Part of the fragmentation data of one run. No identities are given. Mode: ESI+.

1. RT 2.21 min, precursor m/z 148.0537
{"peak_list": [[130.0406,999],[105.0431,833],[103.0275,685],[148.0544,384],[123.9921,339],[104.0304,115],[106.0460,108],[91.0257,108],[131.0424,102],[142.0036,97],[105.0180,78],[98.9767,69],[77.0065,64],[105.9776,63]]}

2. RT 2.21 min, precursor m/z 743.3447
{"peak_list": [[743.3447,999],[413.1779,145],[500.2121,101],[335.1267,72],[578.2609,62],[414.1816,35],[501.2162,28],[579.2630,27],[248.0911,19],[299.0514,14],[336.1321,12],[502.2206,10],[281.0390,6],[415.1905,5]]}

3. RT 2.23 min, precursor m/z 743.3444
{"peak_list": [[743.3440,999],[413.1776,161],[500.2130,127],[335.1273,82],[578.2620,69],[414.1802,44],[501.2160,44],[579.2654,29],[248.0903,22],[336.1318,18],[299.0498,9],[502.2185,8],[580.2686,6],[415.1810,5]]}

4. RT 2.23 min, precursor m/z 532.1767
{"peak_list": [[532.1743,999],[227.9869,533],[229.9842,434],[352.0476,287],[354.1408,285],[354.0450,269],[487.1594,176],[345.1370,151],[523.1686,144],[331.1373,132],[449.1411,117],[522.1733,105],[297.1055,95],[275.0930,94]]}

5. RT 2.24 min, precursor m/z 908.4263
{"peak_list": [[908.4269,999],[413.1818,51],[578.2603,49],[335.1255,39],[500.2084,32],[743.3540,28],[622.0317,25],[665.2915,25],[501.2242,24],[414.1800,20],[509.2224,19],[90.9486,17],[667.3097,16],[644.0203,15]]}

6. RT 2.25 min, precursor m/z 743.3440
{"peak_list": [[743.3446,999],[413.1778,174],[500.2131,131],[335.1278,95],[578.2634,77],[414.1808,52],[501.2154,41],[579.2622,29],[248.0918,28],[336.1313,14],[299.0516,9],[502.2208,7],[415.1862,7],[359.0214,6]]}

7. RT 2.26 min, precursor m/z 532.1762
{"peak_list": [[532.1777,999],[229.9845,503],[227.9872,464],[352.0458,279],[354.0442,278],[184.0337,194],[487.1601,184],[345.1371,157],[354.1369,156],[510.1601,150],[523.1672,135],[522.1683,129],[509.1581,114],[449.1452,106]]}

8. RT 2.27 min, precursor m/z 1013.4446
{"peak_list": [[454.1485,999],[243.0988,651],[995.4349,393],[425.1977,383],[456.1443,381],[455.1510,336],[268.1167,275],[184.0340,239],[215.1025,226],[407.1855,183],[996.4348,180],[259.1146,179],[997.4396,160],[838.3598,145]]}

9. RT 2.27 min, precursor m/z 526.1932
{"peak_list": [[526.1918,999],[184.0345,691],[342.0780,322],[227.9877,255],[467.6525,242],[142.0641,239],[505.1745,231],[179.0624,208],[517.1884,175],[114.0676,165],[371.1324,163],[487.1614,147],[186.0321,129],[308.1488,129]]}

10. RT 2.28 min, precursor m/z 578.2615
{"peak_list": [[578.2616,999],[413.1776,250],[335.1270,240],[248.0902,104],[414.1802,67],[336.1313,46],[249.0935,17],[337.1395,11],[415.1859,8],[319.1304,7],[202.0658,7],[395.1625,6]]}

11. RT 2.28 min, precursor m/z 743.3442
{"peak_list": [[743.3456,999],[413.1770,170],[500.2118,140],[578.2579,86],[299.0479,64],[335.1273,61],[281.0386,52],[501.2137,42],[414.1802,41],[300.0523,40],[239.0815,39],[167.0367,35],[579.2644,34],[225.0283,33]]}

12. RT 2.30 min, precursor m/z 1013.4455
{"peak_list": [[454.1475,999],[243.0995,834],[425.1979,530],[455.1520,354],[215.1017,349],[995.4330,299],[456.1473,292],[184.0346,249],[158.0607,205],[326.1450,195],[997.4349,184],[407.1862,183],[259.1170,168],[996.4399,164]]}

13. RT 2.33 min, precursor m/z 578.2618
{"peak_list": [[578.2615,999],[413.1782,263],[335.1278,208],[248.0909,97],[414.1818,67],[336.1305,55],[249.0929,22],[202.0671,12],[292.0868,11],[337.1376,10],[319.1280,10],[415.1851,8],[309.1450,8],[560.2444,7]]}

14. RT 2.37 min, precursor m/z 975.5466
{"peak_list": [[386.2002,999],[455.2459,602],[342.1574,416],[324.1451,368],[209.1122,318],[957.5351,280],[387.2048,272],[800.4597,261],[958.5375,198],[150.0694,162],[801.4620,151],[699.4092,143],[181.1150,120],[456.2503,119]]}

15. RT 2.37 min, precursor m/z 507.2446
{"peak_list": [[507.2446,999],[150.0696,589],[274.1319,375],[498.2384,137],[485.2302,134],[498.7365,93],[448.7058,85],[275.1321,84],[479.1904,81],[485.7280,80],[151.0735,78],[324.1468,75],[426.6949,71],[369.1709,64]]}

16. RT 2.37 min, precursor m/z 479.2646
{"peak_list": [[150.0689,999],[130.0622,779],[158.0594,594],[181.1156,384],[136.0891,342],[366.2081,209],[226.1392,194],[324.1438,194],[151.0709,187],[298.1582,160],[342.1550,155],[254.1357,154],[367.7176,151],[185.0725,145]]}

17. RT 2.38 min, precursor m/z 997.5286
{"peak_list": [[997.5273,999],[507.2463,31],[985.4659,20],[995.5129,19],[953.5082,18],[954.4947,14],[578.2653,11],[158.0616,10],[507.7393,9],[421.1873,9],[935.4929,8],[268.1181,8],[409.2031,8],[462.1179,8]]}

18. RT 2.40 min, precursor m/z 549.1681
{"peak_list": [[549.1682,999],[229.9842,383],[227.9861,378],[388.0304,153],[386.0314,149],[371.1341,139],[539.1647,112],[487.1573,109],[362.1283,109],[348.1301,107],[540.1621,105],[526.1559,98],[449.1423,80],[540.6627,76]]}

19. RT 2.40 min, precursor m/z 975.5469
{"peak_list": [[436.1819,999],[243.0988,508],[386.2006,278],[166.0654,266],[972.4583,238],[961.4703,232],[437.1840,204],[215.1015,180],[409.1997,173],[971.4597,165],[973.4626,131],[455.2448,129],[324.1424,120],[962.4700,105]]}

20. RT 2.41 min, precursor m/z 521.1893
{"peak_list": [[130.0622,999],[158.0599,943],[170.0766,863],[268.1167,852],[227.9868,737],[229.9850,684],[215.1013,397],[378.6902,290],[407.1868,289],[298.1441,267],[259.1157,208],[224.0878,197],[364.6943,192],[243.0991,185]]}

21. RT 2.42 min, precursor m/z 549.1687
{"peak_list": [[549.1688,999],[227.9863,454],[229.9844,452],[388.0305,241],[386.0322,235],[540.1642,175],[362.1288,158],[487.1578,150],[371.1343,133],[539.1637,129],[348.1305,122],[527.1544,98],[526.1547,93],[449.1396,86]]}

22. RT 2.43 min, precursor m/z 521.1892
{"peak_list": [[130.0625,999],[170.0768,925],[158.0605,767],[268.1160,699],[229.9850,657],[227.9868,639],[215.1016,366],[224.0867,319],[298.1430,313],[167.0618,200],[425.1966,197],[407.1859,195],[243.0985,193],[326.1404,170]]}

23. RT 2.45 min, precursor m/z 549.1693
{"peak_list": [[549.1689,999],[229.9843,597],[227.9855,536],[388.0291,353],[386.0321,318],[487.1574,239],[371.1331,227],[540.1635,224],[539.1642,173],[527.1568,160],[348.1299,141],[288.0985,124],[491.1286,124],[362.1284,122]]}

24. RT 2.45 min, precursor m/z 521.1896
{"peak_list": [[130.0623,999],[158.0610,909],[227.9865,848],[268.1166,545],[229.9834,515],[170.0757,480],[298.1446,477],[150.0692,313],[215.1010,301],[407.1873,270],[187.1047,248],[243.0987,224],[140.0836,200],[425.1952,197]]}

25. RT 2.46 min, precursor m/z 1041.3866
{"peak_list": [[425.1967,999],[498.0980,774],[268.1164,766],[259.1150,626],[500.0966,540],[158.0606,434],[243.0987,348],[326.1396,307],[324.1496,304],[407.1884,290],[426.2012,252],[581.1381,222],[298.1434,218],[583.1328,204]]}

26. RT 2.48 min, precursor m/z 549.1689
{"peak_list": [[549.1682,999],[227.9855,869],[229.9846,782],[386.0312,588],[487.1577,440],[388.0316,421],[539.1618,399],[540.6647,292],[362.1242,290],[150.0687,277],[540.1649,276],[514.7256,274],[514.2220,238],[449.1418,205]]}

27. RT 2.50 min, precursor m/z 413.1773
{"peak_list": [[413.1775,999],[248.0901,294],[249.0945,40],[170.0373,15],[395.1676,11],[292.0809,9],[411.3545,6]]}

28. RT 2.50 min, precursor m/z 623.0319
{"peak_list": [[623.0317,999],[540.0039,784],[477.9859,302],[558.0149,251],[475.9901,169],[393.9644,149],[455.9828,127],[415.9664,111],[413.9712,111],[541.0063,100],[331.9443,91],[351.9508,66],[289.9304,51],[457.9788,45]]}

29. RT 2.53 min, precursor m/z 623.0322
{"peak_list": [[623.0318,999],[540.0042,815],[477.9856,287],[558.0153,254],[475.9892,166],[393.9647,161],[455.9829,136],[413.9708,108],[415.9678,100],[541.0074,86],[331.9449,81],[351.9523,68],[457.9797,51],[289.9328,45]]}

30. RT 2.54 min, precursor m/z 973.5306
{"peak_list": [[386.2001,999],[209.1120,332],[955.5181,273],[387.2043,197],[150.0693,154],[453.2285,141],[956.5275,136],[181.1141,129],[469.2419,101],[971.4565,86],[770.4093,80],[435.2199,79],[295.1514,76],[268.1173,72]]}

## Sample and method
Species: Cyanobacteria
Acquired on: maXis
Method: C18 reversed phase, ESI, maXis Q-TOF
Dataset: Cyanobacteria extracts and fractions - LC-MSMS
